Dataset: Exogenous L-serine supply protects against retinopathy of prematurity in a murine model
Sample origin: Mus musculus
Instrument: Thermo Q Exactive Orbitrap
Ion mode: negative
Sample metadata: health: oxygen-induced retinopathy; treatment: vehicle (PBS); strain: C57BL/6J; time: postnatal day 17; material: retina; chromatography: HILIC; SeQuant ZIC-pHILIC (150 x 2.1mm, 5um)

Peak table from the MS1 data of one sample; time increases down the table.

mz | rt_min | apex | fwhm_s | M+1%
73.016 | 0.08 | 5.8e4 | 6 | -
72.992 | 0.08 | 4.1e4 | 6 | -
74.023 | 0.10 | 9.5e4 | 8 | -
88.039 | 0.10 | 9.0e4 | 6 | -
130.086 | 0.10 | 4.4e4 | 4 | -
120.065 | 0.10 | 3.2e4 | 7 | -
137.103 | 0.10 | 2.6e4 | 4 | -
227.200 | 0.12 | 8.2e4 | 16 | -
330.998 | 0.12 | 4.8e4 | 7 | -
72.008 | 0.12 | 4.7e4 | 7 | -
99.044 | 0.12 | 4.1e4 | 7 | -
219.174 | 0.15 | 8.1e4 | 11 | 15
335.901 | 0.15 | 1.3e4 | 16 | -
91.021 | 0.17 | 1.0e5 | 13 | -
96.976 | 0.17 | 8.9e4 | 164 | -
173.956 | 0.17 | 6.2e4 | 40 | 15
310.901 | 0.17 | 4.8e4 | 18 | -
155.945 | 0.17 | 3.4e4 | 60 | -
499.148 | 0.17 | 3.1e4 | 34 | -
208.933 | 0.17 | 2.3e4 | 10 | -
207.011 | 0.17 | 2.1e4 | 22 | -
471.117 | 0.17 | 1.4e4 | 9 | -
370.867 | 0.17 | 1.4e4 | 17 | -
234.931 | 0.17 | 1.3e4 | 11 | -
194.904 | 0.20 | 9.9e4 | 30 | -
513.164 | 0.20 | 2.9e4 | 18 | -
156.943 | 0.20 | 2.5e4 | 13 | -
212.833 | 0.20 | 1.8e4 | 21 | -
134.972 | 0.20 | 1.8e4 | 11 | -
137.026 | 0.20 | 1.8e4 | 7 | -
195.904 | 0.20 | 1.5e4 | 26 | -
214.831 | 0.20 | 1.3e4 | 26 | -
294.887 | 0.20 | 1.2e4 | 9 | -
174.953 | 0.23 | 4.5e4 | 39 | -
94.962 | 0.23 | 4.1e4 | 51 | -
133.990 | 0.23 | 4.0e4 | 149 | -
292.890 | 0.25 | 6.7e4 | 35 | -
105.935 | 0.25 | 6.1e4 | 31 | -
485.132 | 0.25 | 3.9e4 | 11 | -
117.927 | 0.25 | 1.6e4 | 45 | -
